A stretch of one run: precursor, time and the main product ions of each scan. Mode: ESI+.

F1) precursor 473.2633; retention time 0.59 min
59.0625/308
119.0861/14
135.0795/17
281.1392/11
415.2093/103
460.2674/121
473.2633/999

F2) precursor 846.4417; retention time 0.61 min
119.0856/141
135.0803/57
281.1382/135
295.1175/35
397.2004/34
413.8886/23
415.2102/999
416.2430/21
432.2366/436
846.4387/226

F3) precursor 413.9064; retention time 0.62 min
119.0853/268
135.0805/42
143.0706/29
149.1445/26
199.1107/40
209.0769/107
255.1237/80
263.0851/46
263.1259/101
284.2455/24
344.2661/40
396.2947/128
397.0649/29
397.1972/999
397.2278/202
397.2535/124
397.2843/29
397.3011/29

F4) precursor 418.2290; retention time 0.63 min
117.0694/30
119.0847/874
120.0882/999
120.1105/22
121.0914/308
122.0966/45
135.0793/66
136.0839/68
137.0861/61
209.0786/35
331.9761/27
397.2065/82
401.1901/31
414.2146/365

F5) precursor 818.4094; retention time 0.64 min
119.0857/125
135.0801/34
281.1382/61
387.1825/185
404.2076/84
415.2108/999
432.2375/539
472.1730/20
514.1819/63
514.3158/219
818.4132/219

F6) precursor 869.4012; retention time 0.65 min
437.1924/25
453.1666/588
454.1705/832
455.1673/999

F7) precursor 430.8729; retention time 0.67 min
119.0847/249
120.0882/130
133.0643/252
135.0794/78
136.0844/22
279.1192/46
281.1392/21
282.1418/30
297.1305/116
395.2916/42
414.1989/28
415.2088/116
416.2140/999

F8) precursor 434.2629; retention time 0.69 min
107.0857/22
119.0860/420
120.0890/238
121.0920/58
135.0803/165
136.0836/99
137.0860/38
282.1415/43
283.1443/59
416.2151/28
417.2178/999

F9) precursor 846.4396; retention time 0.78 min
119.0858/93
135.0802/27
281.1382/70
415.2106/999
432.2378/284
846.4412/137

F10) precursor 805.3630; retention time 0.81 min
391.1638/51
437.1927/999
557.1608/60
616.1747/287
805.3649/283

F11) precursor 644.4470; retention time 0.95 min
230.2471/999
459.2792/24
644.4539/337

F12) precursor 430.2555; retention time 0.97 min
88.1118/37
119.0851/20
133.0643/999
251.1265/783
279.1244/47
351.0941/25
385.1976/96
395.1815/22
407.1294/72
407.1821/536
413.1974/66
430.2566/563

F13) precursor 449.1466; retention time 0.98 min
133.0641/51
147.1161/36
198.9908/270
260.9926/89
311.1159/66
315.0980/38
337.0254/447
393.0854/999
411.1013/22
423.2376/109
423.2578/40
430.2569/31
440.1978/54
440.2698/248
440.3347/141
449.1486/900

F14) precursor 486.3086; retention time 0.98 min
88.0775/62
88.1127/999
102.1293/50
119.0839/54
173.1322/47
260.9946/75
315.0960/46
337.0239/276
393.0865/863
397.0772/55
423.2181/41
441.2033/39
445.2180/86
449.1480/621
449.1808/91
449.2917/41
469.2232/44
469.2525/198

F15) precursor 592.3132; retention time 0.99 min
88.1130/274
178.1225/85
333.0992/17
337.0236/20
393.0863/33
433.3680/34
437.1989/25
441.2126/16
449.1460/30
449.1630/43
469.2542/40
486.2535/51
486.2974/594
486.3848/26
495.3874/21
512.4190/64
547.2675/42
592.3148/999

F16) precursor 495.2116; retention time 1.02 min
125.0008/10
184.0724/365
185.0761/107
391.1498/8
435.1573/52
437.1908/18
473.1264/10
473.1500/9
473.2651/305
473.3387/10
477.3156/36
478.1816/10
495.2136/999

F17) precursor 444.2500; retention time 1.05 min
119.0854/214
135.0806/23
211.2040/22
264.1299/54
265.1360/43
279.1309/40
313.2406/80
327.0784/69
337.1813/24
337.2130/24
343.1321/50
372.2224/31
372.3098/999
399.2052/254
399.2631/32
409.2145/29
427.2118/107
444.2500/98

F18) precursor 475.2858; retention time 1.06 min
119.0860/63
120.0871/35
184.0718/309
261.1118/21
262.1184/26
263.1261/23
264.1318/22
440.2520/69
450.2985/112
458.2639/34
468.3086/999
475.2799/100

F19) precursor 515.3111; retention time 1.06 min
59.0622/216
101.0693/24
101.1060/57
119.0851/35
135.0790/30
184.0724/97
262.1141/39
263.1276/24
411.0939/26
416.2077/46
416.2461/30
440.2499/111
450.2980/143
458.2569/56
468.3076/999
475.2590/28
475.2844/121
515.3094/939

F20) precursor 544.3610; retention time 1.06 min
88.1122/111
184.0722/359
185.0735/32
383.3114/24
413.0622/29
468.3100/56
469.1111/76
475.2913/26
483.2366/35
515.3094/146
515.3496/23
524.3076/117
525.1782/166
525.3970/30
526.3378/32
542.2086/84
542.3229/999

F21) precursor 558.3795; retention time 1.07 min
101.1075/39
102.1267/39
184.0739/263
468.3063/42
485.2103/32
515.3077/105
524.8900/45
525.1739/123
526.3267/67
527.1689/45
541.3944/51
542.3266/999
542.4177/80
544.1839/46
544.3298/417
544.3562/717
544.4036/46
558.3766/434

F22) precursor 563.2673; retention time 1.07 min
59.0625/339
184.0707/235
397.3069/140
407.0903/107
498.2043/118
503.2321/119
525.1859/121
542.3038/123
542.3248/999
544.1740/329
544.3051/349
544.3230/748
544.3518/722
558.1788/187
558.2766/270
558.3377/229
558.4204/924
563.2719/967

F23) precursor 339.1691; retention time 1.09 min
127.0855/22
129.0681/27
147.0782/35
195.0193/34
227.0483/135
227.1017/29
237.0289/22
283.1086/127
313.1520/34
321.1826/104
321.2400/999
339.1697/107

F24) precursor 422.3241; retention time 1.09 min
143.0859/46
157.1003/39
159.0784/89
173.0923/41
173.1313/117
187.1128/63
201.1261/56
215.1425/552
219.1396/74
283.1063/100
313.1195/999
321.2408/51
349.0954/66
369.1839/370
373.1693/55
386.2114/301
405.1543/62
422.3266/686

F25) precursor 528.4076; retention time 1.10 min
184.0726/302
335.2590/21
371.2292/30
494.3232/51
500.3134/106
511.3830/48
518.3236/999
528.4117/205

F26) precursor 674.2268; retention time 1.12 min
498.1500/29
557.1617/243
614.1794/159
616.1754/999
674.2289/26

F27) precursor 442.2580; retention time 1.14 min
119.0845/149
133.0646/71
135.0786/117
136.0812/31
157.1007/29
171.1178/23
199.1103/30
207.1016/128
208.1007/58
263.1271/425
264.1285/67
339.2511/45
397.2007/863
398.2023/380
398.3266/999
400.3527/43
425.3052/78
442.2587/291

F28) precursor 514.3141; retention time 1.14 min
119.0852/59
133.0849/51
156.1363/51
207.0926/46
327.1970/223
397.2001/450
398.1985/74
398.3137/64
398.3364/64
442.2611/117
442.3505/93
449.3673/62
456.2859/125
467.3596/584
484.3105/166
484.3480/108
484.3846/999
514.3215/462

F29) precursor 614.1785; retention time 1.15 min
146.9797/24
385.2719/45
407.2531/80
520.3377/35
531.2490/570
555.1680/44
590.3216/999
614.1806/324

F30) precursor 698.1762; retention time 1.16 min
521.1386/110
531.2488/98
555.1675/47
590.3203/137
594.1691/94
612.1754/28
614.1818/196
626.1562/33
638.1578/57
656.1680/999
698.1784/440

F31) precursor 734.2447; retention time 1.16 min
521.1418/35
594.1682/22
616.1763/999
656.1683/223
674.2299/195
676.2370/22
698.1793/88
734.2496/62

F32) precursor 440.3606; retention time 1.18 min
87.0437/102
89.0632/86
133.0653/82
133.0853/206
177.1125/47
273.1523/188
283.1708/61
283.1874/77
289.2054/46
292.9872/62
299.1583/118
397.1971/190
399.2158/109
399.2502/374
399.3290/316
423.3310/637
435.1583/855
440.3568/999

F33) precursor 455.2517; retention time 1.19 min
59.0632/840
119.0877/78
133.0655/36
133.0834/91
231.1463/96
283.1763/239
399.2585/237
399.3238/174
399.3473/95
405.3149/32
407.6767/96
423.3294/745
435.1578/497
435.1747/66
440.2979/99
440.3286/149
440.3597/999
455.2480/667

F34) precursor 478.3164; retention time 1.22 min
306.2787/12
336.2111/14
337.2731/442
424.3413/52
434.2574/24
448.3403/266
460.2924/12
478.3188/999

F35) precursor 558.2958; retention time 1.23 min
104.1080/12
162.9559/29
184.0726/79
185.0767/31
186.0774/37
187.0816/8
499.2201/206
526.3246/19
529.3370/22
544.3368/31
546.3308/10
547.3472/410
550.3452/11
558.2936/999

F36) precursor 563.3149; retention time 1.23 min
104.1085/40
337.2777/31
479.1871/25
497.1969/21
499.2221/228
502.2526/21
526.3267/65
547.3488/192
558.2932/999
563.3232/22

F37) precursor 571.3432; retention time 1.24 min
104.1072/21
146.9809/54
184.0727/97
185.0763/39
186.0775/34
361.2750/39
383.2564/69
463.2189/38
507.2473/999
553.3336/49
563.3096/22
566.3201/888
571.3475/739

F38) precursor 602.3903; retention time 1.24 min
184.0733/167
507.2477/30
526.3273/41
544.3386/999
566.3194/33
571.3440/92
602.3911/104

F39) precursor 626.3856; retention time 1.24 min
104.1078/32
184.0723/274
507.2431/31
510.2852/20
526.3260/67
544.3370/911
550.3291/56
563.3143/30
566.3110/22
568.3376/999
571.3438/36
602.3329/53
602.3929/73
626.3820/101

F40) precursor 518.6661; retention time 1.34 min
86.0980/23
104.1062/139
119.0842/50
184.0721/999
337.1872/25
415.2200/84
459.2352/30
459.2484/69
473.1971/350
474.2027/53
494.3275/31
500.3128/286
500.3882/51
502.3317/98

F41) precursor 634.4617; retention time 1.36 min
133.0847/70
165.0919/21
177.1111/42
184.0731/312
185.0762/120
186.0778/97
247.2036/44
291.2318/80
335.2561/31
339.2820/21
491.2823/29
504.3352/178
522.3448/999
558.1622/30
572.1791/21
574.2642/56
617.1773/354
617.4227/366

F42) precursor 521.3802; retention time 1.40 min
86.0975/42
104.1078/217
105.1108/69
124.9997/70
184.0731/999
185.0762/348
258.1095/27
338.2771/47
444.2577/29
503.3324/585
519.6765/68

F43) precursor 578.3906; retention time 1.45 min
184.0722/120
361.2730/26
451.1616/22
459.2468/29
502.2924/76
502.3265/53
518.3195/125
520.3384/999
561.2698/23
578.3915/89

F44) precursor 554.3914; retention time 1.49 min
184.0729/607
478.3279/31
496.3394/999
528.3423/31
546.3546/188
554.3923/102

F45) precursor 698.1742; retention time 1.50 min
177.1118/26
503.3057/186
521.1400/100
594.1667/110
612.1790/33
626.1575/44
638.1573/59
656.1682/999
671.4895/24
688.5189/871
698.1785/497

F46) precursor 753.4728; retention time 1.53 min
133.0848/33
177.1114/33
371.2289/20
415.2531/308
459.2469/34
496.3382/33
518.3229/47
583.4376/35
600.3181/29
600.4661/942
753.4733/999

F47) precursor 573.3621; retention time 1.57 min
184.0725/140
185.0762/56
186.0765/72
187.0793/21
363.2849/20
465.2343/24
509.2619/510
555.3557/41
568.3365/976
573.3620/999

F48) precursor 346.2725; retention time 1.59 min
75.0271/17
117.0757/21
119.0809/43
133.0679/68
147.0216/24
161.1320/50
172.9913/129
302.0257/68
346.2739/999

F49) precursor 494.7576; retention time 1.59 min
184.0724/620
186.0187/67
228.9989/222
302.0288/376
346.0191/999
346.2728/707
477.2265/213
478.3109/107

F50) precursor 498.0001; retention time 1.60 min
86.0972/36
104.1073/160
105.1102/49
124.9996/94
184.0731/999
185.0761/244
186.0774/137
313.2737/46
314.2758/20
478.3257/58
479.3314/112
480.3343/214
496.3375/43

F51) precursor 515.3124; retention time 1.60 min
104.1073/174
184.0720/107
185.0767/55
186.0773/72
240.0983/46
313.2726/58
419.2602/34
449.1987/40
475.2124/21
478.2592/51
478.3295/218
479.3327/45
481.3375/123
498.3434/93
499.3482/999
515.3121/140

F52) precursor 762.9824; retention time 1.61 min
104.1068/118
478.3276/72
485.7762/21
496.3401/40
510.3519/37
515.3129/388
515.8134/97
526.3053/22
534.2950/69
559.5999/25
561.3947/999
616.1736/25
762.9780/480

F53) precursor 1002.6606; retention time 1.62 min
184.0725/33
478.3276/59
496.3379/595
518.3184/30
599.4365/25
991.6683/999
992.6711/52
1002.6541/27

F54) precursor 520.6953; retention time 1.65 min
86.0970/35
104.1075/165
124.9989/57
146.9804/25
184.0729/999
327.2016/224
337.2776/30
459.2462/39
460.2520/87
461.2535/389
462.2600/33
495.3908/61
496.3405/35
502.3281/230
503.3301/37
512.4150/456
518.3212/83
518.6728/24

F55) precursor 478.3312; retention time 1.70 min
163.0156/20
223.0493/13
229.0016/18
321.0266/17
337.2721/28
377.0918/16
405.1221/30
419.2556/47
433.1542/44
436.1724/29
460.2785/13
461.1852/174
473.3453/612
478.3278/999

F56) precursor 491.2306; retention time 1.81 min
133.0841/66
151.0952/28
177.1132/77
183.0388/56
195.1237/66
229.0020/164
239.1477/999
363.3032/41
379.1017/55
385.2929/235
407.3341/531
407.3788/21
424.3609/884
435.1678/332
491.2267/58

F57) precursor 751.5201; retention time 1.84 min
177.1109/23
541.3278/44
547.3306/185
746.5609/999
751.5151/981

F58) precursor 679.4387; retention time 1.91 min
133.0857/21
177.1121/16
371.2288/8
415.2535/124
555.1718/6
597.4512/11
614.1845/14
614.4836/300
618.1820/14
619.1851/63
621.4073/9
679.4396/999

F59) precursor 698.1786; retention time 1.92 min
521.1398/110
594.1694/107
612.1822/31
619.1831/27
626.1580/38
638.1589/52
656.1685/999
679.4385/384
698.1786/450

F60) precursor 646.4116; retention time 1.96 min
184.0726/250
586.3181/17
619.1800/19
619.4388/438
646.4071/999

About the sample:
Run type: pooled QC
Study: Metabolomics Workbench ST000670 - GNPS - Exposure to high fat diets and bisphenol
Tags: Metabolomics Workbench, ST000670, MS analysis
